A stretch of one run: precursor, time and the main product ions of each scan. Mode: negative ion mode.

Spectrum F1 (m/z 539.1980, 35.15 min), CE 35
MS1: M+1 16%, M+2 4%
m/z,Relative intensity
215.0759,21
257.2106,3
287.0611,5
317.1330,14
363.2900,30
377.1813,100
521.2903,3

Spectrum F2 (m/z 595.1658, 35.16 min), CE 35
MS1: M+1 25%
m/z,Relative intensity
355.1292,100
385.1721,85
397.2295,3
415.1870,29
457.2809,23
475.2413,69
487.2465,15
505.2536,30
577.2620,18

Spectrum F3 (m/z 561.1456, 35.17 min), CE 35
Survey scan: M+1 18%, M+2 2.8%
m/z,Relative intensity
193.1567,5
273.1200,4
337.1862,3
517.2197,100
541.0757,4
543.1324,9

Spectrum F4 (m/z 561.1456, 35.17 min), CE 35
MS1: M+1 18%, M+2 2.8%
m/z,Relative intensity
192.9321,24
210.2307,7
225.1054,7
241.9708,9
268.9473,9
285.1888,8
337.0660,46
355.1799,23
356.7663,12
401.3579,20
429.1854,39
445.4849,9
447.1375,28
463.3373,13
503.1772,29
517.2702,11
519.1588,100
521.2189,11
525.2944,8
527.4376,8
544.6710,24
545.3122,63

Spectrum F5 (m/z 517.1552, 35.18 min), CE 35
m/z,Relative intensity
281.1471,7
337.2108,4
355.2581,7
413.2322,23
431.2076,11
457.3453,4
471.2487,5
473.3194,25
481.1923,6
487.1136,10
499.0858,100

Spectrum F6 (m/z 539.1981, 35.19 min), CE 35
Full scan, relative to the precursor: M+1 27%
m/z,Relative intensity
215.1358,16
257.0970,3
317.2057,15
363.3265,19
377.1733,100

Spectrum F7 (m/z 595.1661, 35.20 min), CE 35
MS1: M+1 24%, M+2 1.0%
m/z,Relative intensity
355.1530,100
367.1656,3
385.1968,88
397.2961,3
415.2852,30
457.2466,25
475.1900,81
487.2933,16
505.2225,30
577.3131,19

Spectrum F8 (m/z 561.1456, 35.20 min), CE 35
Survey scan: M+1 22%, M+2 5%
m/z,Relative intensity
173.1456,12
193.2017,17
210.0898,21
226.8398,18
235.0041,33
269.0769,27
315.3040,12
337.2665,80
355.2653,27
401.2934,39
429.3086,80
446.8259,33
447.4302,58
457.3912,18
483.2921,18
496.7668,18
503.4280,69
517.2612,42
519.3123,100
527.0839,19
544.4922,20
545.3091,97

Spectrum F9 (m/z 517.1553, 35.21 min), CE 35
m/z,Relative intensity
192.9615,5
318.8315,3
337.1683,8
355.3347,11
413.3268,34
431.0743,10
457.1127,5
471.1379,12
473.3334,21
481.2516,12
487.1840,11
499.1547,100

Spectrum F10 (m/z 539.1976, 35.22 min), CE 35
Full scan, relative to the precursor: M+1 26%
m/z,Relative intensity
215.1039,16
257.1688,4
287.0257,4
317.2170,15
363.3440,12
377.2240,100

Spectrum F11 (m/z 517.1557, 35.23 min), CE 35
m/z,Relative intensity
281.1593,10
413.2398,23
431.2015,13
457.2678,5
471.2325,6
473.2119,11
479.3569,4
481.3731,15
487.2026,13
496.2569,4
499.1115,100

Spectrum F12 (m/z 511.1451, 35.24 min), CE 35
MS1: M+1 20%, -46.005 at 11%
m/z,Relative intensity
339.2697,24
349.1321,3
379.2497,3
425.2388,7
435.1097,3
451.0447,5
463.2115,16
464.2823,12
465.3023,100
467.1940,6
492.8681,7
493.4737,5

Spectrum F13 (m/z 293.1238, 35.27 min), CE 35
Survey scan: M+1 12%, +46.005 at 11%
m/z,Relative intensity
88.9522,5
100.9674,6
112.9339,5
124.9493,4
130.9618,100
143.0636,4
173.0875,7
233.1041,4

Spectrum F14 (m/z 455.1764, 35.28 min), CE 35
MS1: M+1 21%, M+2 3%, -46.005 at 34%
m/z,Relative intensity
130.8515,5
157.0323,6
161.0773,21
174.9695,14
180.9737,5
198.9603,33
209.0468,3
213.0410,100
241.1218,7
275.2908,16
279.1642,23
293.2204,29
323.1415,6
335.0816,4
337.3643,5
349.4129,3
357.1455,9
393.2530,4
395.2766,21
409.2713,28
437.2634,51

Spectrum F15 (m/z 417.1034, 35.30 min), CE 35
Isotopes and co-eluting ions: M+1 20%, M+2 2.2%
m/z,Relative intensity
150.9743,20
151.9894,44
153.0734,6
163.1028,18
177.0864,7
179.0364,16
180.9319,3
193.0297,4
207.0639,6
219.1126,5
223.1276,7
225.2092,4
241.0762,100
267.2087,9
285.1432,39
373.2243,6
399.2482,13

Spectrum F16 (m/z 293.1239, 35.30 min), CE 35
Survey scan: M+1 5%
m/z,Relative intensity
100.8708,5
112.9906,8
118.9463,3
130.9680,100
173.1128,5

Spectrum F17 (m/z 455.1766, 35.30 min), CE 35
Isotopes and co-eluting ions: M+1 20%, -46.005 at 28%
m/z,Relative intensity
143.0578,5
156.9824,5
161.1425,5
174.9719,21
179.0222,4
181.0392,11
198.9341,24
211.1009,3
213.0374,100
241.1856,12
275.2408,8
279.1913,29
293.1911,15
314.9796,7
337.3735,9
357.0796,13
374.2073,4
379.1831,6
393.1219,10
395.3033,37
409.1906,65
437.2406,47

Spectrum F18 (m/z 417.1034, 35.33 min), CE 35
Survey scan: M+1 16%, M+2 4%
m/z,Relative intensity
150.9838,22
151.9480,48
152.9979,7
162.9702,22
175.0964,7
177.0020,9
179.0851,16
205.1771,3
207.0818,6
218.9905,7
223.1458,6
241.0622,100
267.1558,10
285.1487,41
399.2196,8

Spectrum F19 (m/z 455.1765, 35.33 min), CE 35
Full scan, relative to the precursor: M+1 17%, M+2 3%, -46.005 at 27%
m/z,Relative intensity
156.9245,3
160.9675,14
175.0360,13
198.8918,20
213.0447,100
220.9295,3
241.0734,7
275.2337,9
279.1913,36
293.1562,13
337.0848,4
357.1734,17
367.2491,5
375.1606,6
393.3461,5
395.2218,37
409.3030,21
437.2155,62

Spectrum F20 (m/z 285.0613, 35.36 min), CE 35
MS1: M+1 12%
m/z,Relative intensity
152.9451,100

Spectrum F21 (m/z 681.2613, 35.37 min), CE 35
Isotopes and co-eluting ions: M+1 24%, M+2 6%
m/z,Relative intensity
293.1470,100
447.1497,12
475.0967,6
501.2955,4
519.0771,11
522.9142,6
549.2408,4
559.3584,4
564.5993,3
579.0956,4
593.1103,7
601.3368,5
609.3247,72
619.6299,5
621.2746,19
635.1238,10
637.3137,55
654.0869,4
663.6077,11

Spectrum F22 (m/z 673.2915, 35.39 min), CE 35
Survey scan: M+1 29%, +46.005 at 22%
m/z,Relative intensity
293.2698,16
455.2216,10
553.1784,4
575.2795,100

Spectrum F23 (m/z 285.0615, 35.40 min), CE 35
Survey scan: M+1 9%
m/z,Relative intensity
152.9227,100

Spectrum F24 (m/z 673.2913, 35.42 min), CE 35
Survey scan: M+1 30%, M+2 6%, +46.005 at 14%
m/z,Relative intensity
293.2330,21
455.2479,6
485.1763,3
497.5212,3
553.1921,7
575.2148,100

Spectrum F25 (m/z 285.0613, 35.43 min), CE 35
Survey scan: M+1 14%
m/z,Relative intensity
152.9529,100

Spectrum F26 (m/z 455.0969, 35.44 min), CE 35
m/z,Relative intensity
157.0399,4
161.0287,4
174.9925,16
181.1412,5
199.0744,31
212.9832,100
241.1819,4
275.0182,5
279.2057,26
357.2297,17
379.3796,5
393.1949,7
395.2100,32
409.2748,5
437.3173,58

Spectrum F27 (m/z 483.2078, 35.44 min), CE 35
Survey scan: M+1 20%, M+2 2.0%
m/z,Relative intensity
156.9929,28
160.9447,17
175.1064,29
307.2139,23
308.2400,71
309.3510,15
321.2500,12
341.1805,24
351.2103,15
352.3262,32
367.4030,11
383.2086,9
423.1623,13
424.2143,60
425.1841,14
438.7304,46
439.3529,100
441.1634,30
448.2898,13
449.2196,12
466.3480,59
467.3214,55

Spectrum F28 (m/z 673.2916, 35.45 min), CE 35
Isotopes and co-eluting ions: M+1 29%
m/z,Relative intensity
293.1304,45
455.2468,8
553.1974,10
575.3088,100
583.2177,4
655.2071,8

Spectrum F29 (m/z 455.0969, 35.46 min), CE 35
m/z,Relative intensity
156.9479,12
160.9494,8
174.9803,21
180.8167,13
198.8806,26
213.0506,100
241.0776,3
242.9932,5
279.2343,26
293.1615,14
337.2016,6
357.2604,37
379.3075,5
395.1858,37
409.2787,4
437.3190,56
445.9051,4

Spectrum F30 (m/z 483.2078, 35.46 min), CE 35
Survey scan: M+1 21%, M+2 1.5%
m/z,Relative intensity
160.8628,20
162.0989,14
175.1155,22
307.2950,53
308.1922,52
309.1881,13
351.2010,17
352.3735,71
353.2813,13
366.1654,24
399.0332,25
422.4339,12
423.3463,17
424.2388,100
425.2990,56
438.2627,32
439.2875,79
441.1651,12
448.2509,26
449.2613,13
466.2845,88
467.3537,94

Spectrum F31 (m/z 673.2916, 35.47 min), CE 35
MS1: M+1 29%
m/z,Relative intensity
293.2455,5
554.1706,5
576.2764,100
612.0994,5
630.3320,5
656.3883,5

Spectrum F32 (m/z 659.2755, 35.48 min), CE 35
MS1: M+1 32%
m/z,Relative intensity
275.1227,5
321.3410,7
335.2417,8
465.3716,6
482.4587,12
483.3347,79
553.4246,4
579.4134,4
597.2787,5
599.4438,8
615.1840,3
623.3145,6
640.6290,8
641.4184,100

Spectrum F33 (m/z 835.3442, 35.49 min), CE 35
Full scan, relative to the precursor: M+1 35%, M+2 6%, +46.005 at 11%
m/z,Relative intensity
367.1636,10
388.3717,7
455.1755,100
477.3385,7
493.5367,11
497.3109,13
505.2284,10
541.2422,26
583.1976,7
654.5504,17
658.4406,10
693.1802,8
697.5482,13
703.5287,8
712.5374,9
747.7500,11
748.3961,8
749.4675,44
769.3943,23
774.4119,17
791.1406,18
816.3077,17

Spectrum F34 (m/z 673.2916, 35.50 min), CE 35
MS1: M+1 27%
m/z,Relative intensity
293.2182,10
294.0025,9
336.1487,3
456.2827,6
494.4327,4
554.3019,4
576.3079,100
614.3542,4
630.4426,5
656.1914,14
665.5869,4

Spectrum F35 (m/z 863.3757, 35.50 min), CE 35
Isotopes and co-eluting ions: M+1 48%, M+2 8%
m/z,Relative intensity
363.3132,14
381.2542,8
430.0623,9
431.3293,8
451.0878,10
455.1312,11
482.2085,8
483.4756,19
507.5067,21
511.1525,8
513.0450,12
561.2355,8
563.1783,14
683.3133,8
726.3367,8
742.3412,11
765.3636,9
819.3627,100
827.3481,11
831.9157,8
843.5845,14
844.5367,20

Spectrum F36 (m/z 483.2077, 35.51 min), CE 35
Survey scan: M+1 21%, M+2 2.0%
m/z,Relative intensity
160.9922,21
174.9866,28
176.0061,15
203.1885,8
307.2608,37
308.1684,57
351.2903,8
352.2670,22
366.0511,11
378.0829,10
404.2975,24
422.1854,14
423.4761,27
424.2959,91
425.3253,14
438.2322,76
439.3069,98
448.4463,22
449.3885,12
457.9380,7
466.3314,100
467.1857,24

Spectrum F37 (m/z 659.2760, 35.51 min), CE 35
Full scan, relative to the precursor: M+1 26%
m/z,Relative intensity
321.3625,14
335.1909,10
465.3172,10
479.4243,3
481.3046,6
482.4334,18
483.4391,95
497.1445,5
523.1551,3
553.3858,6
579.3737,8
597.6263,4
599.3239,9
623.2717,7
640.7538,8
641.3774,100

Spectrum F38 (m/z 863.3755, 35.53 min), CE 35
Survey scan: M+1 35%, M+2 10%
m/z,Relative intensity
425.3965,15
455.3156,14
456.2954,5
458.2424,17
481.3273,11
493.0951,5
510.1744,10
524.3799,12
529.4276,5
542.3978,5
594.6780,5
601.6558,6
668.4438,18
677.5458,5
681.0471,7
686.4334,43
731.2637,11
733.1976,7
819.4865,100
833.6519,6
843.4647,6
845.0086,19

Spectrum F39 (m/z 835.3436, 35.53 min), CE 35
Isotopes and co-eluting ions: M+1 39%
m/z,Relative intensity
272.3176,17
293.1747,48
372.3425,30
411.2199,14
455.5536,100
482.3090,25
483.4105,38
492.3006,15
498.5386,21
509.3126,23
510.1966,18
535.1876,19
541.3681,15
549.3719,15
659.1843,26
702.2226,23
714.2225,18
749.4050,39
762.9866,16
791.2968,62
815.5980,21
816.3749,68

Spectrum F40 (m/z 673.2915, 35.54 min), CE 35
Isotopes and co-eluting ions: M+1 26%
m/z,Relative intensity
294.1716,5
456.0870,10
512.4569,4
539.3376,4
554.0878,5
576.3535,100
656.5406,5

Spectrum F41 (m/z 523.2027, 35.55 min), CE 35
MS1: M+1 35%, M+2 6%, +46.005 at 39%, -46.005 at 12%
m/z,Relative intensity
199.0443,17
251.0508,8
288.1160,9
304.3176,10
325.3932,20
330.2710,11
333.0142,15
342.1561,7
346.7974,7
355.2459,7
361.1246,52
435.2363,7
437.2130,8
443.5449,14
463.2440,24
469.4374,10
475.1411,7
477.3359,63
479.3529,16
481.4705,7
491.3367,11
505.2133,100

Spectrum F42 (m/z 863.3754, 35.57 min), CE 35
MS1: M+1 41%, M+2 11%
m/z,Relative intensity
299.2209,35
311.2664,44
366.1273,15
377.2595,20
450.3127,28
468.3022,28
481.8553,40
482.7433,22
483.5667,19
542.4148,19
570.3740,62
714.2708,58
725.7624,39
731.2759,35
777.3714,100
802.2185,52
819.1949,67
819.8463,55
827.3220,20
841.8969,44
845.1048,73
845.8197,57

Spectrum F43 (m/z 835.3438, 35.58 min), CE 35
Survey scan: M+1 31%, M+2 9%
m/z,Relative intensity
293.2637,21
333.3812,29
339.1918,29
406.3920,27
425.2391,31
451.6880,20
452.3482,20
455.2216,100
483.3747,45
538.1329,28
540.2329,28
546.1467,28
593.8857,42
673.4899,38
696.2495,28
703.4357,31
747.9739,24
749.4875,85
775.3079,22
791.3266,26
815.9947,31
816.8230,60

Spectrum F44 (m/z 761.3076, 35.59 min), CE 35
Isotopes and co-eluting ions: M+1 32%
m/z,Relative intensity
271.8132,16
291.1247,17
293.1752,65
306.0781,28
325.3081,19
336.8806,49
351.2031,21
379.1948,65
381.2368,19
415.2770,15
455.4557,29
519.3074,16
569.0505,36
585.2069,32
613.4898,45
665.1765,19
699.0870,23
717.0703,100
739.5828,30
741.3708,19
743.2769,31
744.4156,24

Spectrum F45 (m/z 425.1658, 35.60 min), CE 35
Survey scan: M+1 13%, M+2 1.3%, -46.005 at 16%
m/z,Relative intensity
379.1894,100

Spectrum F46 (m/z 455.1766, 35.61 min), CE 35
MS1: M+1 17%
m/z,Relative intensity
163.0183,30
293.1476,8
359.1584,9
411.2741,100
439.3487,9

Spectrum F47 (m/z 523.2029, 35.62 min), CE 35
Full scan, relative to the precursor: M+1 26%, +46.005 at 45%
m/z,Relative intensity
195.1915,8
235.2838,9
269.2502,9
287.2961,11
301.2850,11
317.3274,12
320.2099,9
349.0080,19
350.3718,9
361.1761,42
375.2296,15
396.9907,14
433.1473,27
437.3908,22
461.1618,8
463.4395,9
475.2400,15
477.1595,100
479.3254,11
487.2170,12
504.7348,55
505.4932,65

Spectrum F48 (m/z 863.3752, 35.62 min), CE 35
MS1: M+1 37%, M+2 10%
m/z,Relative intensity
372.2416,18
379.0364,10
426.3605,12
436.8015,21
468.5075,17
481.9520,12
522.1389,13
540.3012,22
557.4421,10
570.6074,12
610.7827,9
628.5906,15
639.2023,17
717.4866,9
727.1999,18
733.2870,25
778.3310,100
800.4205,17
801.5690,33
819.9683,28
821.9058,9
846.5102,26

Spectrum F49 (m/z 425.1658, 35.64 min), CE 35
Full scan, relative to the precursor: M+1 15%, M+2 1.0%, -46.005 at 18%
m/z,Relative intensity
379.2547,100

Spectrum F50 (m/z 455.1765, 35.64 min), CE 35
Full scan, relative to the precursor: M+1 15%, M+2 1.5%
m/z,Relative intensity
161.1005,3
162.9423,100
176.0786,4
205.2079,4
279.0510,3
281.2397,4
293.0959,12
359.2701,9
397.1130,5
411.2908,55
413.1587,4
438.4075,12
439.2178,7

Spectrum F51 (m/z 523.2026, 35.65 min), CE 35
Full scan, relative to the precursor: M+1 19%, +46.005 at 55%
m/z,Relative intensity
161.9676,5
172.9169,6
236.7966,7
259.2463,7
273.3151,5
331.2104,6
343.2170,20
347.2522,11
361.1905,43
377.0017,8
378.3468,13
391.1212,8
399.1169,7
403.1055,9
435.1697,8
462.4854,14
463.3140,15
477.2424,86
478.9069,38
487.3769,11
505.1437,100
505.7466,16

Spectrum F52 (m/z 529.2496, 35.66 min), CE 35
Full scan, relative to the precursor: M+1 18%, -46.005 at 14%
m/z,Relative intensity
257.0665,11
275.0679,11
281.0265,12
282.0791,19
287.1146,13
312.3037,16
323.1027,29
345.1747,14
366.1866,12
367.2519,42
375.1647,29
383.2596,10
395.2246,21
416.9859,24
418.4652,16
443.3039,34
469.4755,37
483.3995,66
493.5425,15
500.6609,15
511.1868,100
512.5483,23

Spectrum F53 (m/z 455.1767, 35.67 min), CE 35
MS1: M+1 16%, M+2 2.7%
m/z,Relative intensity
163.0456,22
411.3575,100
439.3153,4

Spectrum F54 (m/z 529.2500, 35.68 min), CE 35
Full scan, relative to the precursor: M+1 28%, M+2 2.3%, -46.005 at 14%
m/z,Relative intensity
160.9470,16
193.0650,10
251.0326,7
281.9308,9
307.1672,21
323.2270,52
330.0869,9
341.0903,10
351.3159,13
367.2332,23
381.2986,31
397.4485,10
441.2136,8
442.9036,9
449.1116,18
468.8125,8
483.2648,100
485.1949,9
491.4597,10
493.2827,9
499.3552,22
511.1351,82

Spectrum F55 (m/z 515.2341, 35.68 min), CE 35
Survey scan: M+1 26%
m/z,Relative intensity
191.1296,23
225.1572,13
295.3673,23
302.2148,22
316.1215,8
323.2415,100
337.2147,13
340.0037,38
353.0905,23
383.4639,10
429.2023,21
441.0464,35
455.3344,87
461.2644,9
469.0190,8
471.2798,46
476.8608,17
479.3273,66
485.4274,33
495.3312,33
497.3425,19
501.2900,10

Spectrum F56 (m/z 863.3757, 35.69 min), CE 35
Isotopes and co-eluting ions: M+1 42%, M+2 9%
m/z,Relative intensity
274.0385,43
325.2480,54
361.4423,34
389.1843,19
406.0386,27
485.3089,21
522.2047,24
528.6714,29
537.4488,24
538.3760,51
612.5289,28
627.3838,16
639.4143,27
730.1271,14
734.2194,18
774.4449,30
776.5262,22
778.3653,100
791.6002,14
801.0394,42
819.7838,55
828.6968,66

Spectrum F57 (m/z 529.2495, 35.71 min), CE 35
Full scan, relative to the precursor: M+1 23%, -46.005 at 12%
m/z,Relative intensity
157.0566,10
163.2063,3
190.9954,9
259.2625,8
319.1665,27
323.1094,26
341.2283,17
385.2294,8
391.1909,11
413.4482,7
433.4511,12
436.9327,13
455.4745,12
467.3619,13
469.3362,10
483.3841,100
485.1270,16
493.2278,21
499.1779,94
511.3984,56

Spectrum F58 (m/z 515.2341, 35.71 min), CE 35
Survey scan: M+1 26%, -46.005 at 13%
m/z,Relative intensity
161.1262,11
191.0667,19
199.1808,8
309.2581,27
338.1458,16
386.0801,13
391.1489,8
405.2816,24
409.3708,32
423.1328,93
428.5150,44
451.4993,28
455.2921,40
469.3365,64
471.4739,32
479.2424,100
485.3264,49
487.3190,21
497.3250,23

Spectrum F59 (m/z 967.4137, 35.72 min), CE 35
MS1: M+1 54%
m/z,Relative intensity
445.1821,4
457.4647,4
480.3660,5
482.5018,13
483.4274,100
484.3401,23
508.7369,10
606.3467,6
641.1099,17
659.3787,4
705.4167,5
807.4745,5
830.3489,9
837.1752,4
909.2936,10
915.5256,8
922.3409,8
945.4627,5
949.2256,23
949.8635,5
957.4490,7
958.2563,4

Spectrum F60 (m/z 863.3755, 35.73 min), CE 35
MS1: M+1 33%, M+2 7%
m/z,Relative intensity
272.2609,11
362.0663,22
408.4432,11
460.4464,13
483.2101,24
507.1307,15
522.3458,12
527.8043,11
537.2636,74
538.1465,100
578.3210,14
639.1416,14
654.7445,22
658.2934,12
679.7591,10
765.2346,17
778.2411,60
820.4344,77
828.0590,12
834.3665,21
845.4955,25
846.6058,82

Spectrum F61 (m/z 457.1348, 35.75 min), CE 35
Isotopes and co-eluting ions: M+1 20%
m/z,Relative intensity
163.0349,68
205.0319,12
325.1400,10
411.2569,100

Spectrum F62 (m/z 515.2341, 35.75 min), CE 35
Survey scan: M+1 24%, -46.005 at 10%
m/z,Relative intensity
191.1507,18
230.9843,9
237.0733,6
245.3037,6
249.1283,5
306.0803,17
317.0986,3
323.2428,100
351.3696,16
381.0187,6
393.2430,9
395.4085,9
427.0283,13
455.2073,6
469.3401,36
471.1431,39

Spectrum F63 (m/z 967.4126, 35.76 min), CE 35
m/z,Relative intensity
445.5464,3
481.2473,16
482.4101,5
483.3086,100
484.1156,3
759.0805,5
769.1456,4
805.4844,4
869.8939,6
881.1874,5
922.4074,3
923.3174,7
949.0157,10

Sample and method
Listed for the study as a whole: Petroselinum crispum, blank sample
Instrument: LTQ-FT (Thermo Fisher Scientific)
Sample: cultivar: Paramount; organism: Petroselinum crispum; tissue: shoot; treatment: cultivation shelf grown
Dataset: LC-MS analysis of parsley
